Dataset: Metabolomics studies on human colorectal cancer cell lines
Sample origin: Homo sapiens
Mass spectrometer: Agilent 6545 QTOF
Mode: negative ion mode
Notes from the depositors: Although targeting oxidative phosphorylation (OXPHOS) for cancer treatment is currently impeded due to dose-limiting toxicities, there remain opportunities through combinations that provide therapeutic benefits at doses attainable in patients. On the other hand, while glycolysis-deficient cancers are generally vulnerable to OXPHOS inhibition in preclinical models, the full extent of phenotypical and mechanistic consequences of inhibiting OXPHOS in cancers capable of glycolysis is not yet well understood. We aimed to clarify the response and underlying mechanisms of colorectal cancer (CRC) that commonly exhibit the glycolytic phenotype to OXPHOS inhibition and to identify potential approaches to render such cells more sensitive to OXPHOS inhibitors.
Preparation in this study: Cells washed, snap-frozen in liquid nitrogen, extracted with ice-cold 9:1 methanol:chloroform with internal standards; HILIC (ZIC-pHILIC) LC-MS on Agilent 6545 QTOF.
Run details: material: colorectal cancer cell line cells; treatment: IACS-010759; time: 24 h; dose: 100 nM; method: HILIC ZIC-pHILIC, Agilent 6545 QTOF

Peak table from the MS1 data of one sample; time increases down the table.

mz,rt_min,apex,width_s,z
324.177,3.56,2.9e3,41,-
414.283,3.56,2.3e3,3,-
313.192,3.57,1.0e4,14,-
295.177,3.57,1.0e4,20,1
269.210,3.57,7.5e3,22,-
469.363,3.57,5.8e3,29,-
235.188,3.57,5.2e3,20,-
207.139,3.57,4.9e3,24,-
356.242,3.57,2.8e3,7,-
262.111,3.57,2.8e3,8,-
185.081,3.57,2.5e3,11,-
316.190,3.57,2.3e3,5,-
343.169,3.57,2.3e3,3,-
283.190,3.58,4.6e3,45,-
299.220,3.58,3.1e3,22,-
287.183,3.58,2.9e3,20,-
401.277,3.58,2.7e3,9,-
470.359,3.58,2.5e3,9,-
273.204,3.58,2.4e3,14,-
323.217,3.58,2.3e3,13,-
220.146,3.59,5.7e3,18,-
336.326,3.59,4.2e3,37,-
740.523,3.59,4.1e3,30,-
803.560,3.59,3.0e3,9,-
240.159,3.59,2.6e3,11,-
287.105,3.59,2.5e3,11,-
420.252,3.59,2.4e3,7,-
244.137,3.60,5.8e3,17,-
370.331,3.60,5.5e3,39,-
422.253,3.60,5.3e3,20,-
401.253,3.60,4.6e3,27,-
341.229,3.60,3.8e3,41,-
271.189,3.60,3.1e3,16,-
341.265,3.60,2.9e3,29,-
398.289,3.60,2.9e3,8,-
243.195,3.60,2.7e3,15,-
307.189,3.60,2.6e3,13,-
229.179,3.60,2.4e3,11,-
271.139,3.61,7.2e3,18,-
223.170,3.61,6.1e3,92,-
834.559,3.61,6.0e3,7,-
560.898,3.61,5.1e3,20,-
387.237,3.61,4.9e3,30,-
844.946,3.61,4.4e3,101,-
299.184,3.61,4.3e3,31,-
474.427,3.61,3.1e3,16,-
221.172,3.63,8.1e3,43,-
199.170,3.63,5.3e3,19,-
251.163,3.63,3.3e3,27,-
226.181,3.63,3.3e3,51,-
331.000,3.63,3.2e3,8,-
287.148,3.63,3.1e3,46,-
339.143,3.63,2.8e3,11,-
307.159,3.63,2.6e3,23,-
782.579,3.63,2.5e3,5,-
342.162,3.63,2.4e3,11,-
199.187,3.63,2.2e3,11,-
209.172,3.63,2.2e3,16,-
236.105,3.64,7.9e3,18,-
236.123,3.64,3.8e3,16,-
281.172,3.64,2.9e3,7,-
357.259,3.64,2.8e3,12,-
255.179,3.64,2.7e3,9,-
358.237,3.64,2.6e3,32,-
843.587,3.64,2.6e3,7,-
455.349,3.64,2.4e3,14,-
341.300,3.64,2.2e3,11,-
351.181,3.65,3.3e3,51,-
244.156,3.65,3.0e3,11,-
270.141,3.65,3.0e3,38,-
496.262,3.65,2.4e3,5,-
655.450,3.65,2.3e3,3,-
241.236,3.65,2.1e3,4,-
247.452,3.66,4.1e3,6,-
301.211,3.66,3.7e3,7,-
594.988,3.66,3.2e3,9,-
335.184,3.66,3.2e3,47,-
245.174,3.66,2.9e3,28,-
287.220,3.66,2.8e3,24,-
843.548,3.66,2.7e3,7,-
321.169,3.66,2.6e3,24,-
224.166,3.66,2.5e3,8,-
262.143,3.66,2.4e3,16,-
294.137,3.67,6.2e3,18,-
845.570,3.67,3.7e3,11,-
257.173,3.67,3.5e3,16,-
387.264,3.67,2.7e3,30,-
371.274,3.67,2.6e3,6,-
371.242,3.67,2.6e3,9,-
370.354,3.67,2.5e3,7,-
736.514,3.67,2.5e3,6,-
268.161,3.67,2.4e3,19,-
321.238,3.68,6.9e3,3,-
353.202,3.68,5.5e3,26,-
373.221,3.68,4.1e3,31,-
544.991,3.68,3.7e3,5,-
809.521,3.68,2.8e3,3,-
231.004,3.69,5.9e3,98,-
273.134,3.69,5.1e3,34,-
327.181,3.69,5.1e3,58,-
291.159,3.69,4.6e3,47,-
353.048,3.69,3.7e3,24,-
250.979,3.69,3.3e3,16,-
469.388,3.69,2.9e3,14,-
61.005,3.69,2.2e3,5,-
353.071,3.69,2.1e3,6,-
475.315,3.69,2.1e3,9,-
267.180,3.70,5.5e3,36,-
231.160,3.70,4.1e3,20,-
255.123,3.70,4.1e3,57,-
224.056,3.70,3.9e3,19,-
273.167,3.70,3.2e3,16,-
342.190,3.72,3.4e3,27,-
735.526,3.72,3.0e3,62,-
295.002,3.72,2.4e3,22,-
269.162,3.73,7.8e3,9,-
834.570,3.73,5.6e3,9,-
283.153,3.73,3.4e3,26,-
229.144,3.73,2.9e3,41,-
522.285,3.73,2.4e3,5,-
845.609,3.73,2.3e3,7,-
435.082,3.73,2.2e3,7,-
717.556,3.74,7.0e3,11,-
808.592,3.74,5.4e3,32,-
209.154,3.74,4.1e3,36,-
281.138,3.74,3.8e3,35,-
616.469,3.74,3.1e3,56,-
524.299,3.74,3.1e3,42,-
315.212,3.74,2.9e3,16,-
343.172,3.74,2.4e3,3,-
314.198,3.75,8.2e3,28,-
270.170,3.75,6.8e3,22,-
217.144,3.75,3.7e3,42,-
285.167,3.75,3.3e3,28,-
281.172,3.75,3.0e3,8,-
359.233,3.75,2.9e3,31,-
171.139,3.75,2.7e3,27,-
731.540,3.75,2.3e3,8,-
241.144,3.76,1.0e4,32,-
193.116,3.76,6.1e3,14,-
253.163,3.76,4.8e3,28,-
355.203,3.76,3.2e3,9,-
267.122,3.76,2.9e3,5,-
315.216,3.76,2.8e3,5,-
307.188,3.76,2.4e3,5,-
313.185,3.77,6.3e3,5,-
300.182,3.77,4.9e3,22,-
874.656,3.77,4.2e3,5,-
245.004,3.77,4.2e3,100,-
844.597,3.77,4.1e3,7,-
313.234,3.77,3.8e3,24,-
845.621,3.77,2.3e3,3,-
850.595,3.78,2.4e3,13,-
253.144,3.79,1.0e4,25,-
303.149,3.79,2.5e3,5,-
690.503,3.79,2.2e3,13,-
298.201,3.79,2.1e3,10,-
239.158,3.81,6.1e3,47,-
584.354,3.81,2.8e3,7,-
563.578,3.81,2.7e3,9,-
211.132,3.81,2.5e3,23,-
327.144,3.81,2.2e3,5,-
420.252,3.81,2.1e3,10,-
241.163,3.82,4.8e3,34,-
269.172,3.82,4.7e3,14,-
359.205,3.82,3.8e3,43,-
223.188,3.82,3.1e3,30,-
259.154,3.82,2.5e3,24,-
597.304,3.82,2.1e3,6,-
157.123,3.83,7.1e3,21,-
157.138,3.83,4.0e3,19,-
250.976,3.83,2.6e3,7,-
370.355,3.83,2.5e3,9,-
209.095,3.84,8.7e3,18,-
270.228,3.84,7.1e3,18,-
271.221,3.84,4.0e3,12,-
340.207,3.84,3.7e3,19,-
342.227,3.84,3.5e3,11,-
845.582,3.84,2.8e3,5,-
599.319,3.84,2.7e3,45,-
477.342,3.84,2.4e3,18,-
495.272,3.84,2.2e3,7,-
494.994,3.85,4.4e3,7,-
225.172,3.85,2.7e3,4,-
770.565,3.85,2.4e3,28,-
66.010,3.86,6.8e3,90,-
209.112,3.86,5.2e3,20,-
231.003,3.86,5.1e3,6,-
66.020,3.86,3.2e3,95,-
357.226,3.86,2.7e3,17,-
316.211,3.86,2.6e3,19,-
437.282,3.86,2.6e3,11,-
736.521,3.86,2.4e3,11,-
340.226,3.86,2.3e3,8,-
437.267,3.87,3.1e3,7,-
303.152,3.87,3.0e3,5,-
307.189,3.87,2.7e3,6,-
315.216,3.87,2.5e3,3,-
254.147,3.87,2.2e3,12,-
444.996,3.88,4.6e3,16,-
